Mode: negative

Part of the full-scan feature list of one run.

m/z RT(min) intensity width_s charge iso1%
324.985 8.36 2.8e3 28 - -
262.994 8.36 2.4e3 20 - -
395.080 8.36 1.7e3 23 - -
649.367 8.36 1.7e3 22 - -
340.959 8.36 1.5e3 18 - -
102.518 8.36 1.2e3 12 - -
446.987 8.39 6.8e3 41 - -
448.984 8.39 4.1e3 48 1 31
471.016 8.39 3.4e3 26 - -
678.097 8.39 1.4e3 28 - -
310.979 8.43 2.0e3 25 - -
464.958 8.43 2.0e3 33 - -
381.015 8.43 1.5e3 54 - -
264.968 8.46 5.7e3 119 - -
112.531 8.46 3.7e3 54 - -
576.127 8.46 3.3e3 39 - -
303.952 8.46 2.5e3 38 - -
210.077 8.46 1.2e3 26 - -
528.166 8.50 4.8e3 37 - -
401.023 8.50 4.3e3 51 - -
346.056 8.50 3.2e3 17 - -
619.172 8.50 1.7e3 11 - -
356.975 8.50 1.6e3 37 - -
274.026 8.50 1.6e3 11 - -
341.010 8.50 1.5e3 39 - -
491.042 8.50 1.5e3 32 - -
207.060 8.50 1.3e3 49 - -
162.954 8.54 1.8e3 95 - -
697.213 8.54 1.5e3 31 - -
475.069 8.54 1.3e3 22 - -
334.993 8.57 3.2e3 39 - -
1165.990 8.57 2.2e3 114 - -
510.155 8.57 1.2e3 17 - -
399.026 8.60 7.1e3 58 - -
295.005 8.60 2.4e3 38 - -
877.333 8.60 2.1e3 47 - -
275.038 8.60 1.6e3 31 - -
215.033 8.64 1.7e3 49 - -
394.108 8.71 6.3e3 56 1 26
865.299 8.71 2.1e3 60 - -
662.102 8.75 1.1e4 13 1 20
348.920 8.75 1.9e3 37 - -
302.923 8.75 1.8e3 33 - -
708.108 8.75 1.4e3 9 - -
337.078 8.79 3.7e3 18 - -
416.090 8.79 3.3e3 35 - -
309.023 8.79 3.1e3 39 - -
727.382 8.79 2.3e3 29 - -
568.072 8.79 1.9e3 45 - -
730.090 8.79 1.8e3 11 - -
943.315 8.79 1.8e3 33 - -
341.109 8.79 1.8e3 39 - -
455.102 8.79 1.4e3 31 - -
529.170 8.79 1.3e3 35 - -
286.950 8.83 4.4e3 31 - -
288.947 8.83 2.6e3 39 - -
438.932 8.86 1.5e3 23 - -
350.917 8.86 1.4e3 27 - -
348.102 8.91 1.2e4 58 1 21
609.147 8.91 2.1e3 35 - -
288.987 9.01 5.8e3 19 - -
407.005 9.06 1.3e4 13 - -
1022.352 9.06 6.9e3 16 - -
298.528 9.09 1.5e4 13 - -
444.968 9.12 1.3e4 13 - -
436.967 9.12 8.4e3 7 - -
649.967 9.14 1.2e4 15 - -
833.047 9.14 9.8e3 8 - -
849.020 9.14 9.3e3 8 - -
650.993 9.14 6.2e3 7 - -
621.013 9.14 5.6e3 5 - -
641.021 9.14 4.3e3 7 - -
210.502 9.14 4.0e3 5 - -
627.035 9.17 1.5e4 10 1 24
611.072 9.17 1.4e4 10 1 23
442.984 9.17 1.1e4 12 - -
805.416 9.17 9.0e3 18 - -
642.001 9.17 7.5e3 10 - -
643.009 9.17 6.1e3 8 - -
841.046 9.17 4.8e3 8 - -
825.081 9.17 3.1e3 7 - -
633.054 9.20 1.3e4 10 - -
649.030 9.20 9.4e3 8 - -
259.007 9.20 5.6e3 16 - -
539.021 9.20 4.8e3 7 - -
553.036 9.20 4.0e3 10 - -
663.983 9.20 3.5e3 8 - -
331.028 9.23 1.1e4 8 - -
112.531 9.23 2.6e3 8 - -
655.037 9.23 1.7e3 7 - -
449.974 9.25 1.1e4 18 - -
345.044 9.25 1.1e4 8 - -
641.051 9.25 8.9e3 16 - -
441.026 9.25 8.7e3 18 - -
647.070 9.25 8.3e3 22 1 24
457.000 9.25 5.1e3 20 - -
361.018 9.25 3.7e3 7 - -
421.020 9.25 2.9e3 16 - -
432.971 9.25 2.9e3 26 - -
471.956 9.25 2.4e3 16 - -
663.046 9.28 6.0e3 16 1 32
625.088 9.28 4.8e3 14 - -
173.009 9.28 3.8e3 24 - -
656.017 9.28 3.4e3 9 - -
209.523 9.28 2.9e3 16 - -
657.025 9.28 2.7e3 21 - -
223.046 9.28 2.4e3 102 - -
405.048 9.31 2.3e3 7 - -
679.005 9.31 2.2e3 13 - -
472.998 9.31 1.7e3 19 - -
615.072 9.31 1.6e3 11 - -
669.052 9.31 1.4e3 11 - -
554.146 9.34 4.8e3 32 - -
267.108 9.34 3.2e3 7 - -
112.531 9.34 2.8e3 7 - -
458.978 9.34 2.7e3 12 - -
385.099 9.37 8.9e3 30 - -
288.997 9.37 5.6e3 25 - -
334.993 9.37 3.3e3 15 - -
425.005 9.37 3.1e3 22 - -
639.104 9.37 2.2e3 15 - -
303.003 9.37 1.6e3 25 - -
455.042 9.40 6.0e3 23 - -
661.085 9.40 5.7e3 23 - -
463.990 9.40 5.0e3 27 1 39
655.066 9.40 4.3e3 22 - -
471.015 9.40 3.6e3 19 - -
677.061 9.40 3.4e3 21 - -
547.152 9.40 3.0e3 23 - -
216.531 9.40 2.0e3 21 - -
102.518 9.40 1.9e3 15 - -
310.979 9.40 1.5e3 16 - -
453.086 9.40 1.4e3 13 - -
273.023 9.44 1.3e4 19 - -
819.433 9.44 6.1e3 34 1 39
206.039 9.44 4.0e3 26 - -
439.146 9.44 3.5e3 8 - -
495.031 9.44 3.1e3 17 - -
303.952 9.44 2.5e3 21 - -
324.985 9.44 2.1e3 24 - -
303.012 9.44 1.7e3 21 - -
356.975 9.44 1.6e3 10 - -
446.987 9.47 7.6e3 33 - -
1035.366 9.47 4.6e3 30 1 50
448.984 9.47 4.5e3 38 1 20
576.128 9.47 4.2e3 38 - -
233.103 9.47 2.9e3 8 - -
461.128 9.47 2.1e3 10 - -
435.036 9.47 1.8e3 30 - -
671.041 9.47 1.8e3 17 - -
449.130 9.50 8.7e3 10 - -
609.168 9.50 7.2e3 12 - -
262.994 9.50 2.3e3 33 - -
462.961 9.50 2.3e3 36 - -
675.012 9.50 1.4e3 18 - -
304.960 9.50 1.4e3 22 - -
551.162 9.53 3.0e3 8 - -
589.064 9.53 2.0e3 22 - -
464.958 9.53 1.8e3 31 - -
464.098 9.57 6.0e3 19 - -
437.025 9.57 5.0e3 18 - -
112.531 9.57 3.1e3 20 - -
619.056 9.57 2.4e3 14 - -
207.051 9.60 1.5e4 329 - -
391.029 9.60 1.2e4 16 - -
193.035 9.60 6.4e3 14 - -
395.081 9.60 2.6e3 20 - -
549.039 9.60 2.4e3 10 - -
401.011 9.60 2.4e3 14 - -
377.031 9.60 2.2e3 14 - -
561.036 9.60 2.1e3 8 - -
394.992 9.60 1.9e3 12 - -
383.021 9.60 1.8e3 16 - -
525.041 9.60 1.7e3 10 - -
413.011 9.60 1.7e3 16 - -
447.007 9.60 1.6e3 14 - -
610.989 9.60 1.6e3 16 - -
158.525 9.60 1.6e3 8 - -
295.067 9.63 1.3e4 12 - -
333.023 9.63 1.2e4 12 - -
147.030 9.63 8.4e3 14 - -
366.999 9.63 8.4e3 14 - -
388.982 9.63 7.8e3 18 - -
977.361 9.63 7.7e3 16 1 41
361.039 9.63 7.4e3 18 - -
545.074 9.63 7.3e3 12 - -
379.020 9.63 6.9e3 12 - -
215.017 9.63 6.7e3 18 - -
761.427 9.63 6.6e3 16 1 37
539.057 9.63 6.3e3 14 - -
481.052 9.63 5.9e3 10 - -
368.996 9.63 5.4e3 14 - -
405.984 9.63 5.2e3 14 - -
390.978 9.63 4.9e3 16 - -
487.069 9.63 4.9e3 10 - -
561.049 9.63 4.9e3 12 - -
1247.724 9.63 4.2e3 14 1 69
603.080 9.63 4.1e3 16 - -
309.083 9.63 3.8e3 14 - -
385.037 9.63 3.8e3 14 - -
597.063 9.63 3.8e3 16 - -
518.122 9.63 3.7e3 14 - -
503.042 9.63 3.7e3 10 - -
397.037 9.63 3.2e3 16 - -
497.113 9.63 2.8e3 12 - -
404.955 9.63 2.8e3 12 - -
709.077 9.63 2.7e3 8 - -
489.146 9.63 2.4e3 10 - -
347.978 9.63 2.4e3 10 - -
651.070 9.63 1.8e3 10 - -
583.047 9.63 1.6e3 16 - -
406.993 9.63 1.5e3 12 - -
406.952 9.63 1.5e3 12 - -
667.042 9.63 1.4e3 8 - -
496.140 9.66 5.9e3 14 - -
276.988 9.66 3.8e3 18 - -
230.991 9.66 3.1e3 18 - -
641.195 9.66 2.8e3 12 - -
377.013 9.66 2.5e3 16 - -
559.001 9.66 2.0e3 12 - -
243.018 9.66 1.6e3 14 - -
697.213 9.66 1.5e3 14 - -
525.183 9.70 1.5e4 8 1 21
583.189 9.70 1.1e4 10 1 27
443.042 9.70 1.5e3 18 - -
221.962 9.70 1.5e3 12 - -
555.029 9.70 1.4e3 12 - -
423.151 9.73 1.5e4 12 1 16
378.098 9.73 4.6e3 10 - -
413.122 9.73 2.5e3 8 - -
609.147 9.73 2.0e3 31 - -
597.115 9.73 1.9e3 12 - -
283.005 9.73 1.6e3 16 - -
405.049 9.73 1.5e3 14 - -
599.113 9.73 1.3e3 13 - -
491.139 9.77 1.9e3 8 - -
341.010 9.80 1.4e3 20 - -
496.125 9.84 2.4e3 17 - -
259.007 9.84 1.5e3 43 - -
112.531 9.91 2.8e3 50 - -
401.023 9.96 3.8e3 70 - -
877.333 10.00 2.4e3 43 - -
399.026 10.05 5.6e3 72 - -
833.361 10.05 1.6e3 43 - -
207.060 10.05 1.6e3 61 - -
381.015 10.05 1.3e3 57 - -
660.399 10.09 7.7e3 47 - -
293.049 10.09 4.9e3 43 - -
323.135 10.09 2.4e3 15 - -
649.367 10.09 1.8e3 63 - -
162.954 10.09 1.6e3 65 - -
219.965 10.09 1.4e3 74 - -
304.921 10.09 1.3e3 32 - -
348.102 10.13 1.4e4 74 - -
220.959 10.13 9.9e3 72 - -
876.331 10.13 7.0e3 49 - -
697.172 10.13 6.7e3 15 1 28
286.950 10.13 5.4e3 41 1 9
314.593 10.13 2.6e3 15 - -
865.299 10.13 2.5e3 72 - -
348.920 10.13 2.2e3 39 - -
713.148 10.13 1.6e3 12 - -
1136.665 10.13 1.3e3 41 1 107
528.166 10.17 3.9e3 61 - -
943.316 10.17 2.1e3 39 1 51
302.924 10.17 1.9e3 39 - -
570.069 10.17 1.6e3 39 - -
354.937 10.17 1.4e3 37 - -
356.934 10.17 1.3e3 19 - -
462.911 10.21 1.7e3 35 - -
309.023 10.21 1.6e3 39 - -
1148.699 10.21 1.6e3 39 - -
661.404 10.21 1.4e3 36 - -
574.099 10.21 1.3e3 15 - -
350.917 10.21 1.3e3 37 - -
275.038 10.21 1.3e3 43 - -
568.072 10.25 2.3e3 55 - -
387.115 10.25 2.2e3 49 - -
395.112 10.25 1.7e3 49 - -
242.944 10.25 1.4e3 35 - -
1099.685 10.25 1.2e3 51 1 90
416.090 10.29 4.2e3 39 1 18
727.383 10.29 2.3e3 41 - -
440.929 10.29 1.9e3 61 - -
438.932 10.29 1.6e3 65 - -
1213.679 10.29 1.4e3 36 1 93
866.301 10.33 1.3e3 38 - -
1135.663 10.37 1.8e3 59 - -
310.979 10.41 1.6e3 14 - -
446.987 10.45 9.5e3 41 - -
295.005 10.45 3.2e3 39 - -
102.518 10.48 3.8e3 8 - -
324.985 10.48 2.7e3 32 - -
677.009 10.48 2.0e3 32 - -
367.088 10.48 1.8e3 15 - -
1057.347 10.48 1.5e3 15 - -
425.005 10.51 8.9e3 17 - -
693.020 10.51 8.3e3 13 - -
427.002 10.51 5.6e3 17 - -
547.152 10.51 4.4e3 25 - -
449.974 10.51 4.1e3 27 - -
303.012 10.51 4.0e3 21 - -
486.981 10.51 3.8e3 30 - -
435.018 10.51 2.7e3 30 - -
420.048 10.51 1.9e3 27 - -
312.954 10.51 1.8e3 19 - -
416.999 10.51 1.7e3 13 - -
324.994 10.51 1.6e3 19 - -
494.982 10.51 1.4e3 21 - -
222.765 10.51 1.3e3 27 - -
861.111 10.54 1.4e4 9 1 26
216.530 10.54 1.4e4 15 - -
205.539 10.54 1.3e4 11 - -
819.433 10.54 1.3e4 30 1 49
473.000 10.54 1.1e4 13 - -
679.036 10.54 1.1e4 11 1 24
464.998 10.54 9.9e3 15 - -
435.036 10.54 9.9e3 13 - -
899.067 10.54 8.7e3 13 1 36
889.111 10.54 6.8e3 13 1 54
474.997 10.54 5.4e3 13 - -
921.050 10.54 5.2e3 11 - -
137.027 10.54 5.2e3 11 - -
683.067 10.54 4.7e3 27 - -
683.031 10.54 3.6e3 9 - -
668.995 10.54 3.6e3 27 - -
303.003 10.54 3.5e3 28 - -
701.022 10.54 3.4e3 13 - -
531.037 10.54 3.4e3 23 - -
1111.125 10.54 3.2e3 9 - -
678.042 10.54 3.1e3 13 - -
485.972 10.54 3.0e3 27 - -
471.992 10.54 2.9e3 13 - -
708.997 10.54 2.9e3 9 - -
224.518 10.54 2.7e3 21 - -
330.544 10.54 2.4e3 13 - -
327.536 10.54 2.3e3 15 - -
319.553 10.54 2.3e3 9 - -
476.987 10.54 2.3e3 13 - -
656.017 10.54 1.9e3 23 - -
494.974 10.54 1.8e3 25 - -
449.987 10.54 1.2e3 30 - -
1035.366 10.57 1.3e4 27 1 51
905.081 10.57 8.2e3 13 - -
401.034 10.57 6.0e3 13 - -
663.060 10.57 6.0e3 11 - -
509.055 10.57 4.1e3 9 - -
641.051 10.57 3.0e3 25 - -
501.047 10.57 3.0e3 13 - -
699.031 10.57 2.8e3 25 - -
693.041 10.57 2.7e3 13 - -
319.028 10.57 2.6e3 17 - -
625.088 10.57 2.6e3 25 - -
1089.139 10.57 2.6e3 7 - -
670.991 10.57 2.4e3 25 - -
457.018 10.57 2.4e3 13 - -
703.026 10.57 1.9e3 9 - -
669.046 10.57 1.7e3 21 - -
208.054 10.57 1.3e3 9 - -
419.045 10.60 1.1e4 32 - -
471.015 10.60 8.9e3 30 1 19
144.354 10.60 5.9e3 15 - -
715.004 10.60 3.0e3 25 - -
699.042 10.60 2.9e3 23 - -
517.013 10.60 2.7e3 27 - -
657.026 10.60 2.1e3 11 - -
694.024 10.60 2.0e3 11 - -
266.957 10.60 1.7e3 23 - -
441.027 10.60 1.6e3 32 - -
572.157 10.60 1.5e3 25 - -
677.998 10.60 1.5e3 23 - -
288.997 10.63 6.0e3 34 - -
356.984 10.63 1.6e3 34 - -
690.989 10.63 1.5e3 25 - -
304.960 10.67 3.1e3 25 - -
356.975 10.67 2.3e3 41 - -
362.992 10.67 1.3e3 32 - -
477.024 10.70 3.1e3 30 - -
288.988 10.70 2.7e3 34 - -
492.998 10.70 2.0e3 32 - -
684.968 10.70 1.4e3 14 - -
303.952 10.73 5.2e3 28 - -
675.012 10.73 3.3e3 30 - -
462.961 10.73 2.4e3 37 - -
464.958 10.73 1.9e3 34 - -
577.131 10.73 1.4e3 21 - -
667.174 10.76 1.2e4 10 1 26
495.031 10.76 7.8e3 27 1 19
692.014 10.76 7.1e3 25 - -
102.518 10.76 5.0e3 25 - -
507.136 10.76 3.2e3 12 - -
635.106 10.76 2.2e3 22 - -
835.227 10.76 2.2e3 14 - -
249.000 10.76 1.3e3 23 - -
670.033 10.79 1.1e4 10 - -
898.057 10.79 4.0e3 10 - -
647.069 10.79 3.5e3 25 - -
629.088 10.79 2.2e3 24 - -
491.019 10.79 2.2e3 27 - -
592.103 10.79 2.2e3 8 - -
